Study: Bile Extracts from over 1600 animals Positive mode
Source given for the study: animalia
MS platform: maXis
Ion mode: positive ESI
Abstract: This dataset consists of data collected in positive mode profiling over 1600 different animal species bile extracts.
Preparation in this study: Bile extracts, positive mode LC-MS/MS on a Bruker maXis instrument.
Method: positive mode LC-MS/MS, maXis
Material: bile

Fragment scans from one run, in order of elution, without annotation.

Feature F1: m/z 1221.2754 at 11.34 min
1155.298 (162), 1154.279 (263), 1153.295 (441), 1153.183 (95), 1152.293 (433), 1151.295 (418), 729.152 (142), 657.132 (191), 656.130 (221), 655.135 (396), 618.146 (95), 617.135 (142), 616.132 (203), 615.144 (361), 581.110 (157), 544.124 (145), 543.120 (341), 542.120 (530), 541.120 (999), 468.102 (157), 467.101 (234), 285.037 (123)

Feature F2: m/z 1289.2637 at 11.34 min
1157.289 (106), 1156.282 (134), 1156.127 (50), 1155.305 (284), 1155.241 (249), 1154.294 (531), 1154.095 (62), 1154.049 (64), 1153.295 (991), 1153.142 (68), 1153.034 (51), 1152.296 (999), 1152.057 (56), 1151.292 (734), 1151.138 (119), 656.117 (54), 655.142 (56), 616.146 (57), 615.140 (92), 543.128 (56), 542.116 (131), 541.088 (65)

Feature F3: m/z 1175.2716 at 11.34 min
729.161 (106), 729.127 (81), 657.126 (108), 656.122 (332), 655.128 (273), 617.149 (191), 616.133 (181), 615.141 (356), 584.117 (82), 581.117 (127), 545.118 (122), 544.110 (157), 543.123 (574), 542.124 (472), 541.120 (999), 507.090 (100), 469.090 (248), 468.104 (208), 467.098 (321), 429.090 (109), 359.055 (170), 211.029 (79)

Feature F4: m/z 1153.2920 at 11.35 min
1153.294 (999), 1151.292 (878), 447.119 (59), 446.116 (42), 445.120 (62), 432.086 (49), 431.091 (111), 430.090 (72), 429.092 (88), 374.089 (43), 373.096 (104), 372.104 (77), 371.103 (134), 361.026 (77), 360.030 (67), 359.025 (81), 358.070 (57), 357.068 (136), 356.071 (156), 355.069 (213), 300.066 (44), 299.061 (76)

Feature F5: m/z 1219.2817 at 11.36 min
1155.298 (103), 1154.300 (216), 1153.293 (450), 1152.301 (439), 1151.296 (457), 729.156 (127), 689.162 (116), 657.138 (156), 656.133 (195), 655.135 (399), 617.141 (110), 616.143 (183), 615.139 (361), 582.115 (90), 581.107 (100), 544.114 (97), 543.122 (304), 542.124 (492), 541.123 (999), 468.094 (86), 467.103 (286), 285.032 (88)

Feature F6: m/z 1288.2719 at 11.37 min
1157.297 (46), 1156.290 (133), 1155.304 (327), 1154.295 (656), 1154.189 (117), 1153.296 (890), 1153.125 (118), 1153.056 (56), 1153.012 (40), 1152.294 (814), 1151.295 (999), 1151.000 (40), 730.158 (41), 656.134 (49), 655.134 (86), 615.154 (65), 581.123 (56), 543.111 (64), 542.105 (85), 541.120 (108)

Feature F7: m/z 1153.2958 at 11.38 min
1153.290 (989), 1151.294 (999), 447.105 (57), 445.123 (46), 432.088 (51), 431.093 (130), 430.083 (60), 429.092 (118), 374.096 (82), 373.098 (165), 372.106 (96), 371.100 (113), 361.022 (87), 360.033 (80), 359.026 (146), 358.072 (60), 357.068 (218), 356.069 (184), 355.069 (223), 301.065 (56), 300.065 (63), 299.061 (129)

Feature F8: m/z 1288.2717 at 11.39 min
1173.286 (43), 1157.289 (73), 1156.269 (165), 1155.298 (303), 1155.220 (144), 1154.296 (720), 1154.159 (69), 1154.102 (72), 1153.288 (921), 1153.116 (55), 1152.996 (49), 1152.299 (999), 1151.293 (837), 1151.129 (98), 658.133 (47), 657.152 (68), 655.133 (81), 615.141 (126), 542.123 (89), 541.122 (170), 457.051 (48), 156.997 (44)

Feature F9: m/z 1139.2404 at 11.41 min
1139.244 (999), 1137.258 (812), 1137.104 (123), 1137.005 (60), 566.902 (59), 447.138 (47), 435.025 (59), 382.044 (53), 357.062 (63), 356.078 (50), 355.078 (132), 240.067 (50), 150.991 (49)

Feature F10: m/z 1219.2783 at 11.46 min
1155.292 (105), 1154.297 (220), 1154.246 (178), 1153.304 (342), 1152.292 (353), 1152.227 (191), 1151.295 (328), 729.166 (173), 657.150 (109), 656.121 (168), 655.138 (330), 616.145 (285), 616.109 (132), 615.127 (214), 581.117 (197), 543.120 (344), 542.122 (310), 542.069 (108), 541.121 (999), 468.097 (123), 467.107 (228), 285.014 (105)

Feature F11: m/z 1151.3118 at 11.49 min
447.119 (188), 446.119 (301), 445.122 (231), 431.085 (279), 430.090 (293), 429.094 (636), 373.095 (311), 372.108 (442), 371.103 (858), 361.018 (211), 360.027 (363), 359.030 (516), 357.066 (519), 356.069 (625), 355.071 (999), 301.057 (211), 300.060 (232), 299.063 (604), 285.010 (195), 239.098 (236), 223.068 (276), 167.053 (184)

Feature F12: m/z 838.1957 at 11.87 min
838.200 (999), 836.663 (130), 417.041 (132), 361.028 (200), 360.027 (254), 359.022 (193), 358.061 (299), 357.056 (371), 356.068 (346), 355.069 (529), 301.057 (396), 300.059 (329), 299.059 (623), 286.984 (131), 286.011 (170), 285.011 (131), 241.098 (186), 240.096 (148), 239.097 (274), 226.952 (331), 225.041 (210), 167.057 (376)

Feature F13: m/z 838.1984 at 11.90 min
838.198 (999), 417.030 (117), 361.015 (162), 360.027 (141), 359.047 (247), 358.058 (141), 357.064 (456), 356.070 (504), 355.069 (540), 302.063 (159), 301.060 (459), 300.060 (201), 299.061 (623), 299.026 (145), 285.004 (132), 241.088 (147), 240.094 (261), 239.099 (448), 227.036 (180), 226.953 (296), 225.046 (269), 167.057 (287)

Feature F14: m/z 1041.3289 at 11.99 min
503.095 (147), 430.088 (120), 429.087 (287), 415.020 (95), 375.075 (85), 373.084 (153), 372.105 (145), 371.099 (451), 361.024 (112), 359.022 (421), 357.057 (195), 356.066 (232), 355.067 (999), 301.058 (147), 300.063 (324), 299.063 (324), 297.085 (85), 285.006 (160), 239.097 (332), 226.952 (129), 225.047 (247), 167.054 (187)

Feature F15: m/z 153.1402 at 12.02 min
153.139 (999), 126.113 (38), 125.104 (112)

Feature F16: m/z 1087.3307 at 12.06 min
504.112 (120), 445.107 (237), 431.094 (182), 430.091 (208), 429.082 (460), 373.098 (171), 373.059 (180), 372.089 (132), 371.103 (692), 359.031 (371), 357.073 (223), 356.069 (246), 355.068 (999), 311.102 (144), 303.014 (117), 299.060 (517), 239.091 (305), 238.076 (198), 237.079 (892), 225.045 (123), 223.063 (204), 167.053 (155)

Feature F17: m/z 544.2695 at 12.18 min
544.268 (999), 542.280 (22), 542.233 (22), 541.197 (12), 213.010 (17), 200.949 (50), 135.003 (26)

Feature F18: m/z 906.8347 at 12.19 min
837.685 (41), 824.636 (62), 580.236 (43), 566.905 (45), 544.274 (43), 498.894 (68), 430.915 (196), 362.918 (386), 294.937 (200), 226.951 (999), 158.960 (150), 135.007 (42)

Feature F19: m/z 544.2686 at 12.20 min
544.265 (999), 542.249 (37), 542.177 (9), 424.325 (9), 320.874 (10), 252.873 (22), 216.915 (13), 200.947 (23), 135.007 (20), 124.935 (9)

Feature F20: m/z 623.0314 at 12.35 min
623.028 (941), 558.012 (347), 541.009 (145), 540.001 (999), 477.990 (512), 475.997 (220), 457.984 (126), 455.989 (201), 455.922 (74), 415.967 (151), 414.974 (80), 413.970 (172), 393.965 (254), 371.969 (78), 353.941 (76), 351.961 (134), 333.955 (74), 331.957 (138), 292.905 (112), 289.921 (79), 269.940 (68), 247.937 (79)

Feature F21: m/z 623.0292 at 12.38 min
623.037 (776), 558.015 (298), 541.016 (123), 540.008 (999), 539.911 (85), 477.994 (376), 476.993 (58), 475.996 (264), 475.933 (67), 457.983 (78), 455.984 (272), 415.973 (157), 413.971 (167), 395.967 (63), 393.973 (242), 391.971 (62), 352.942 (61), 351.961 (70), 331.951 (208), 329.959 (75), 290.933 (89), 289.942 (81)

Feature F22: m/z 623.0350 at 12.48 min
623.033 (922), 559.009 (56), 558.015 (386), 541.007 (139), 540.006 (999), 539.921 (109), 478.980 (61), 477.986 (451), 475.992 (240), 455.988 (186), 415.974 (172), 413.973 (179), 411.977 (62), 393.975 (263), 373.966 (63), 353.957 (62), 351.958 (103), 331.954 (155), 290.924 (72), 289.946 (71), 269.945 (57), 204.973 (55)

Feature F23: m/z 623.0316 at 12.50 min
623.031 (902), 558.021 (366), 541.011 (136), 540.007 (999), 478.984 (51), 477.985 (424), 475.990 (275), 457.985 (65), 455.987 (251), 415.972 (174), 413.976 (153), 395.965 (84), 393.967 (179), 353.953 (56), 351.959 (118), 331.960 (114), 309.953 (55), 290.927 (79), 289.944 (90), 287.950 (54), 245.938 (58), 125.991 (51)

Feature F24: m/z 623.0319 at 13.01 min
623.033 (999), 559.020 (56), 558.016 (321), 541.008 (177), 540.007 (969), 478.989 (76), 477.990 (419), 475.990 (210), 457.980 (85), 455.989 (230), 415.971 (166), 413.977 (144), 395.968 (54), 393.969 (267), 391.975 (62), 373.966 (66), 353.960 (53), 351.960 (96), 331.954 (137), 289.942 (86), 269.938 (63), 204.973 (48)

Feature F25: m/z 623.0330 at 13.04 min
623.033 (947), 559.026 (46), 558.018 (365), 541.007 (109), 540.007 (999), 478.975 (50), 477.990 (417), 475.996 (271), 457.988 (92), 455.989 (212), 415.973 (154), 413.976 (183), 395.961 (45), 393.970 (233), 353.955 (50), 351.962 (100), 331.957 (131), 329.961 (54), 290.925 (57), 289.941 (95), 269.935 (54), 245.935 (48)

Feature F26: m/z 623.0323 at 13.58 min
623.034 (881), 558.016 (360), 541.010 (124), 540.004 (999), 477.987 (449), 475.993 (227), 457.978 (57), 455.986 (221), 415.972 (144), 413.968 (152), 395.962 (48), 393.966 (216), 373.965 (53), 353.959 (64), 351.961 (104), 333.949 (64), 331.954 (152), 291.936 (59), 289.943 (92), 287.951 (52), 269.937 (59), 125.993 (46)

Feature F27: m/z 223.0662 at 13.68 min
206.080 (47), 204.949 (53), 204.101 (46), 170.960 (61), 167.029 (60), 149.025 (999), 148.986 (52), 144.000 (48), 131.982 (44)

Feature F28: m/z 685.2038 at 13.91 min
623.020 (132), 622.030 (999), 602.053 (54), 431.086 (90), 429.084 (72), 361.022 (72), 359.031 (173), 358.973 (82), 357.059 (81), 356.055 (61), 355.023 (53), 299.054 (154), 296.973 (56), 285.014 (91), 241.083 (82), 240.092 (67), 239.096 (219), 226.043 (140), 225.044 (153), 167.059 (112), 149.017 (67)

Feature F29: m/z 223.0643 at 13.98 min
194.990 (55), 191.007 (57), 190.907 (57), 172.942 (57), 167.037 (75), 166.981 (54), 150.027 (102), 149.022 (999), 138.964 (60), 123.942 (57), 121.037 (60), 109.100 (74)
